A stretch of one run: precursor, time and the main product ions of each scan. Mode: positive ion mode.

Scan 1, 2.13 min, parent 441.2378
441.2390=100
424.3752=3
424.3524=4
242.1549=7
241.1534=14
239.1468=2
133.1057=2
133.0837=1
89.0658=1
89.0598=2
59.0648=4

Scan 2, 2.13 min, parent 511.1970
511.1974=100
493.3504=24
492.3661=3
455.1381=33
328.2896=2
327.2938=2
185.0766=10
184.0728=47
125.0005=2
105.1106=2
104.1087=10

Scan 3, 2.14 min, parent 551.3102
551.3093=29
534.2783=100
399.2114=4
120.0899=8
119.0863=11

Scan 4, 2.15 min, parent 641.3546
641.3531=100
531.2951=7
531.2675=13
111.0919=82

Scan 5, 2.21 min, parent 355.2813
355.2812=100
295.1943=69

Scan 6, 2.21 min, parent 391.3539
391.3538=15
279.1602=9
167.0334=17
149.0230=100
59.0639=6

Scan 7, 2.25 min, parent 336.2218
336.2179=12
295.1932=100

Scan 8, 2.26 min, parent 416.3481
416.3504=27
399.3421=6
399.1984=5
356.2160=37
296.1984=100
295.1950=30
119.0857=5
59.0636=7

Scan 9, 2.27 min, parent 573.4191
573.4128=100
532.1630=2
513.1500=2
513.1044=1
471.1901=2
453.1877=18
317.1953=3
261.0437=3
217.0511=1

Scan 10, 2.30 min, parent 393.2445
376.2556=52
376.2398=17
352.1976=44
315.9689=14
315.0100=10
311.1730=100
310.1725=52
281.1547=16
175.1552=8
152.0425=10
151.0359=10
151.0243=8
150.0272=61
149.0226=72

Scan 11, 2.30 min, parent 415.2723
415.2749=24
355.2500=5
355.2186=28
295.1943=100
119.0854=14

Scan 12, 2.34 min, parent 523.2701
523.2742=100
467.1270=2
463.2951=4
381.3130=1
365.2587=2
235.1521=3
235.1406=1
89.0603=1
59.0632=9

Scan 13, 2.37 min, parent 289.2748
272.2042=92
254.2173=89
59.0673=100
55.0564=14

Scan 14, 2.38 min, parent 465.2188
446.8982=7
405.2147=9
402.9103=7
331.1801=6
331.1447=100
281.1157=5
281.1074=9
237.1569=7
236.1256=7
235.1489=88
225.0762=5
223.1383=13
220.1232=32
119.0821=7

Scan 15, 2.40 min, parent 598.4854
598.4879=100
581.4677=8
581.4371=4
581.3237=2
581.2457=12
580.5106=2
447.3710=9
371.2207=1
320.2171=1
301.2762=3
213.2231=3
169.1928=1
133.0852=1
87.0439=1

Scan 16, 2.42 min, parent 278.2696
261.2477=11
243.1227=9
205.0855=26
158.0116=30
149.0227=100
121.0270=6
98.9761=12

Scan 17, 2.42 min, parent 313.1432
313.1465=64
295.1993=8
205.0851=30
149.0235=100
91.0560=73

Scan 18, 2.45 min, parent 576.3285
576.3337=100
531.2719=46
397.1979=3
296.1778=4
281.1643=9
280.1616=9
279.1589=12
206.0893=5
205.0860=6
150.0282=5
149.0252=8
133.0666=4
119.0904=3
119.0846=8

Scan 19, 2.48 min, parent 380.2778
380.2803=31
363.3105=5
338.9725=4
334.2680=4
321.2083=45
279.0945=5
264.2544=12
251.0488=19
222.1465=8
205.0856=5
193.1396=13
149.0215=10
102.1282=100
60.0848=4

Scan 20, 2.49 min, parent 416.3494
399.3558=19
399.3352=100
399.1998=15
398.2810=31
381.3305=38
381.3016=8
343.1321=7
296.1913=27
143.0840=14
120.0881=66
119.0909=50
119.0834=11
88.1078=25
59.0617=73

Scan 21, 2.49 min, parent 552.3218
552.3211=100
535.3003=4
535.2758=5
494.2414=27
476.2329=10
184.0745=4
88.1140=21

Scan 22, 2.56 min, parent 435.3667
435.3645=100
418.3402=6
418.3157=12
400.3279=6
361.2626=5
239.1490=53
229.0043=96
183.0402=19
179.0964=4
165.0309=41
135.0195=10
133.0861=20
117.0118=6

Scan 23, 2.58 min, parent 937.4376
937.4404=100
659.2873=99
301.1412=39

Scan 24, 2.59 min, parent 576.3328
576.3308=93
531.2725=100
411.1793=6
397.1995=11
307.1134=4
263.1338=6
133.0647=5
119.0866=22

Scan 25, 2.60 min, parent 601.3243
601.3315=100
592.9328=7
533.2774=3
415.2742=1
71.0625=15

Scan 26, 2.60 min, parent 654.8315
638.3085=30
637.3046=100
582.2463=8
581.2425=52
525.1788=15
393.0865=5
337.0240=4

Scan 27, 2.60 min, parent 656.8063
656.8097=15
640.3178=9
639.3105=100
637.3031=41
583.2469=32
582.2429=6
581.2427=13
527.1844=8
525.1852=4

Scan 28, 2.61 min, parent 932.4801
932.4838=11
654.3311=35
637.3036=100
581.2412=14

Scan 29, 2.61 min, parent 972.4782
972.4771=26
654.3309=29
638.3102=5
637.3064=100
581.2424=17

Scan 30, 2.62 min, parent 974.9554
974.9510=100
966.4448=5
659.2880=61
654.3292=19
639.3155=5
638.3107=11
637.3044=91
581.2444=12

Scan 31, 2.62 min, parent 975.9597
975.9571=100
967.4306=6
661.2894=4
660.2904=30
659.2849=48
654.3417=8
654.3004=6
639.3110=14
638.3061=49
637.3052=58
583.2459=6
582.2590=6
582.2352=6
581.2443=11

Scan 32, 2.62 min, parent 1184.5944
1184.6014=56
637.3026=6
548.3009=13
531.2740=100
397.2014=5

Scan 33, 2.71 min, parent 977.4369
977.4243=69
661.2939=5
660.2927=5
659.2841=100
637.3148=8
341.1490=8

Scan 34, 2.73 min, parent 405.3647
405.3682=100
388.2839=3
388.2303=2
388.1795=2
387.3312=3
370.3095=3
369.3118=2
364.0848=2
347.2338=4
323.2301=2
309.2065=2
295.1951=2
127.0981=4
59.0632=29

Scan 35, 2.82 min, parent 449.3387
449.3390=100
171.1474=4
59.0635=40

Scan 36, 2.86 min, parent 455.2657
455.2640=96
414.2774=8
414.2565=4
395.2447=43
321.2111=100
305.1939=9
145.1046=6

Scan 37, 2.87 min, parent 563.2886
563.2910=100
533.2900=10
532.2812=21
531.2614=39
487.3033=2
487.2810=6
487.2566=2
459.1898=2
285.1799=2
285.1632=6

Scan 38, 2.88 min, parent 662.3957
662.3934=100
602.2367=5
602.1830=2
601.2188=3
585.3086=3
532.2634=3
433.1708=5
301.1470=3
184.0834=3
132.1442=3
132.1110=1
88.1139=6

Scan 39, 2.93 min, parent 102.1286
102.1284=81
60.0841=21
60.0475=100

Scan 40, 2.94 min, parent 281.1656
281.1676=29
207.0929=19
206.0913=8
151.0283=100
150.0275=76
149.0237=57
122.0332=5

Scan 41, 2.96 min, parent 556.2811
539.2542=100
483.1888=6
373.1020=6
357.0680=5
268.9985=4
159.0819=12

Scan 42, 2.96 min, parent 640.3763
640.3848=100
638.3626=3
580.1969=3
102.1298=26
101.0690=2

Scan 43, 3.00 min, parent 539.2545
539.2570=100
537.5759=2
521.4021=6
483.1895=5
479.2480=2
283.0487=3
281.0540=2
268.9513=2
261.1125=9
253.1226=2
231.0765=7
175.0079=2
159.0804=17
141.0702=3

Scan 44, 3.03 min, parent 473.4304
473.4316=100
361.1934=4
88.1134=78
59.0642=22

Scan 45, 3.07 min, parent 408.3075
408.3110=100
406.3011=10
406.2837=8
391.3330=8
391.2859=27
362.3096=16
266.1740=29
250.1786=79
248.1639=8
222.1885=6
221.1745=60
206.1542=9
149.0217=27
81.0204=7

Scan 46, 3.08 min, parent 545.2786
435.1718=100
379.1181=13
229.0014=29
183.0377=16
165.0378=9

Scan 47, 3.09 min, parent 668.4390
668.4373=100
651.2790=5
527.3691=2
59.0627=7

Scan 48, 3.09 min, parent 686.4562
669.3278=100
626.2397=6
613.2862=12
613.2664=19
408.3178=49
391.2908=60
391.2720=29
369.1837=11
279.1615=47
266.1774=11
250.1818=16
221.1741=18
205.0880=7
149.0246=25

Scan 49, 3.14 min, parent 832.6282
832.6321=100
815.6046=3
815.4028=3
815.3472=3
788.5042=3
772.5398=7
772.4964=15
772.4294=3
697.4931=3
647.5988=6
554.2619=18
553.2538=7
488.2375=3
487.2284=5

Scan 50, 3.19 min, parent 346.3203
329.0055=11
328.2918=100
272.2690=6
254.2551=19
98.9861=5
57.0735=5

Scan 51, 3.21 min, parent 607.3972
607.4048=47
329.2415=29
323.2260=100
301.1402=54

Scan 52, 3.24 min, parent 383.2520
383.2553=47
323.2243=100
301.1416=9

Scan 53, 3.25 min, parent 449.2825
449.2780=22
407.2564=4
389.2589=51
367.2810=89
307.2610=7
104.9914=4
59.0629=100

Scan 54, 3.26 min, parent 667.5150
667.5181=100
607.5007=34
607.4128=2
383.2567=6
383.2363=2
329.2336=2
323.2271=32
323.1922=2
309.2094=12
301.1405=3
219.1663=1

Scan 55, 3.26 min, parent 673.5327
673.5293=99
613.5054=20
468.3651=4
389.2593=8
367.2809=24
329.2432=100

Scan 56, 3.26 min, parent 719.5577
719.5571=100
675.5029=8
604.5262=11
601.3768=5
441.3109=21
413.2616=94
329.2412=26

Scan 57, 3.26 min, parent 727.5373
667.5164=100
607.4906=18
443.2688=14
323.2249=9
309.2072=8

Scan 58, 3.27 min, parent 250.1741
233.2070=90
233.1552=50
232.2068=60
232.0670=100
215.1307=93
215.0912=10
209.1035=9
208.1820=9
191.1572=73
124.0886=29
95.0838=6

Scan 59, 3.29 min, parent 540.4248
540.4308=100
523.4028=75
522.4286=9
505.3926=9
481.2254=7
461.4161=4
327.2008=4
271.1126=6
253.1054=28
235.0982=5
217.0858=6
193.0916=6
191.1057=23
149.1011=4

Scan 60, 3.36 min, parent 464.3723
429.0667=13
207.0267=9
171.1423=4
88.1146=6
74.0979=100
59.0680=13

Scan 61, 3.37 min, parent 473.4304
473.4337=22
456.3831=14
415.2809=14
414.2808=21
413.2732=100
413.2576=26
413.2474=9
413.1659=14
301.1476=12
179.1116=9
88.1117=10
59.0629=73

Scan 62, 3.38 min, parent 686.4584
408.3055=5
391.2838=100
279.1570=35
261.1491=5
205.0850=8
167.0334=7
149.0236=29

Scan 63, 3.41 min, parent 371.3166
371.3118=100
354.3501=8
330.2534=8
311.1366=7
259.1932=33
241.1728=21
147.0762=7
147.0627=9
129.0547=56
113.1298=6
111.0419=20
101.0585=24
88.1149=20
59.0627=24

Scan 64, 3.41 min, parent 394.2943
394.2947=100
377.3297=4
377.2872=6
377.2597=6
281.1606=4
195.1267=10
195.1168=3
170.0417=4
169.0424=8
168.0355=3
151.0287=23
150.0291=11
149.0237=18
116.1416=4

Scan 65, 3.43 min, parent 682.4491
665.4956=22
665.4555=79
665.3589=100
665.3281=28
637.3774=41
637.3302=33
608.2644=42
531.2725=25
411.1753=9
397.2060=9
279.1207=22
261.1217=14
133.0617=20
59.0629=21

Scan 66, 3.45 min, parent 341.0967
341.0934=100
323.2415=3
323.2200=5
281.0391=6
267.2727=6
267.2625=3
247.0593=5
229.0423=9
215.0374=4
152.0627=3
117.0271=2
117.0164=6
99.0072=16
91.0556=3

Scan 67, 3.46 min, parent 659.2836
657.3901=30
650.9728=100
650.9495=85
628.9327=20
599.0892=10
441.2725=16
385.3522=31
301.1477=20
269.1358=26
177.1102=26
133.0891=25
129.1051=9
89.0613=35
87.0605=11

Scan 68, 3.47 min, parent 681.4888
681.4860=100
672.9808=13
664.4868=9
664.4570=45
663.4603=6
662.3102=2
608.3999=12
608.3733=2
607.2788=3
607.2560=3
552.3302=9
517.3499=2
496.2593=6
398.2979=7

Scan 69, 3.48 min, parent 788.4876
788.4994=100
771.5757=2
603.5311=22
398.3114=1
184.0708=3
59.0620=2

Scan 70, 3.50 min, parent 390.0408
373.3294=80
355.3112=48
355.2862=46
223.2189=19
223.2097=100
197.1144=18
139.1220=8
130.0583=7
111.0486=7
88.1113=27
69.0710=5

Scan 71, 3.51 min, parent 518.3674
518.3665=100
483.3759=23
441.3208=31
411.2039=17
381.2973=51
265.2477=14
237.0773=3
159.0665=23
159.0533=5
147.1037=18

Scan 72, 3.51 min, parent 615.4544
615.4542=100
606.9521=9
606.9247=10
555.2917=4
555.2552=4
480.8037=5
336.1416=7
265.1776=1
177.1179=3
155.0979=3
133.0842=4
57.0709=2

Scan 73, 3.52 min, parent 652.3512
652.3429=100
596.2936=3
559.5506=3
261.1112=2
88.1124=18

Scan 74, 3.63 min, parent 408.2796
391.2831=58
279.1598=7
167.0331=14
149.0231=100

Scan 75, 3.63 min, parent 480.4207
463.4206=6
463.4026=38
463.3607=6
462.2430=22
445.3661=13
439.2203=5
439.1313=9
339.2996=22
167.9922=32
90.0922=7
90.0650=6
89.1153=36
89.0755=7
88.1132=100

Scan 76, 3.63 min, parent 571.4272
571.4281=100
562.9156=37
527.2455=2
527.2131=2
413.2652=21
293.2194=3
199.1280=2
161.1330=2
133.0889=6
89.0612=2

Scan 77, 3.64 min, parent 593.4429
593.4423=100
584.9173=8
279.1676=4
203.0379=3
133.0916=10
89.0649=8
71.0898=2

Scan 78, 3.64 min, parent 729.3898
729.3951=100
712.4543=1
685.1787=3
339.2957=5
59.0814=2
59.0623=5

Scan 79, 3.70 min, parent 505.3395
505.3397=100
496.8772=22
488.3649=2
413.2674=4
401.0072=1
392.2763=3
370.7372=6
362.2282=2
177.1096=4
133.0873=4
89.0582=2
71.0875=3
59.0635=14
57.0729=1

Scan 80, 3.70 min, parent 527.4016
527.4014=100
518.8849=47
510.4079=2
510.3655=4
503.2853=9
467.2673=3
392.7419=4
384.2326=6
327.2043=2
309.2007=2
301.1424=8
177.1100=2
133.0861=7
89.0601=2

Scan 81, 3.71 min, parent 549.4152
549.4152=100
540.9033=32
532.2770=18
507.2798=8
507.2553=11
490.2444=7
489.2541=84
377.1275=10
317.1050=32
265.1652=4
204.9741=8
177.1175=5
160.9917=4
133.0892=10

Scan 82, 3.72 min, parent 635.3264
635.3253=100
633.2849=2
579.2625=21
523.1999=14
467.1375=6
411.0792=1
361.0940=2
335.1787=2
297.1288=1
279.1189=1
271.2065=2
223.0529=1
219.1740=5
163.1129=2

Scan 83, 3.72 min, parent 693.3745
693.3796=100
691.1907=1
578.5184=8
415.2696=12
414.2714=11
413.2656=8
303.1511=2
302.1497=5
301.1375=5
59.0636=3

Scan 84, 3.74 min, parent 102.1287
102.1281=100
60.0844=24
60.0473=90

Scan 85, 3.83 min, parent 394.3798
394.3821=100
377.3409=15
282.1826=9
281.1704=7
280.1698=8
195.1208=6
169.0378=10
168.0369=8
167.0312=9
152.0321=25
151.0268=66
150.0254=54
149.0217=46
59.0625=60

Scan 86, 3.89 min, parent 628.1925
628.1931=83
611.1584=4
593.1592=7
445.1188=27
429.0879=16
371.1006=100
355.0695=82
341.0168=17
297.0788=7
281.0509=20
266.9998=18
223.0635=23
207.0331=6

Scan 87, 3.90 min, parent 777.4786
777.4781=100
742.4604=4
742.4381=7
704.3970=9
704.3663=7
686.3749=4
648.3259=39
524.2730=18
468.2039=4
346.1825=4
219.1739=38
217.1559=4
179.1071=11
163.1132=4

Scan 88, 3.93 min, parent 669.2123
669.2142=100
652.3222=6
564.9269=2
548.8594=2
544.9052=4
539.1775=2
505.0218=2
413.2667=6
301.1365=1
279.0854=5
219.1811=1
219.0793=1
59.0634=13

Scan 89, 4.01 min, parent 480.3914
480.3980=100
463.4087=5
462.2603=10
445.3736=3
439.3256=2
385.0215=2
297.0883=2
167.9931=15
89.1162=18
88.1136=46

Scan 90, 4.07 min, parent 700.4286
700.4294=100
683.4259=3
665.4951=6
659.3170=3
659.2841=11
607.2878=2
602.5161=4
580.5276=3
495.3934=4
483.3651=2
399.2408=5
310.3246=2
219.1737=3
185.0816=3

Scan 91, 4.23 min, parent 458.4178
458.4145=100
441.3766=8
441.3239=31
423.3664=6
423.3323=4
416.3559=4
398.2948=29
381.3347=4
357.2862=5
315.1790=16
291.2334=5
173.0436=6
88.1131=80

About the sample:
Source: Mus musculus
This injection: strain: C57BL/6; time: 16 weeks of age; treatment: control diet; material: dorsal root ganglia
Study: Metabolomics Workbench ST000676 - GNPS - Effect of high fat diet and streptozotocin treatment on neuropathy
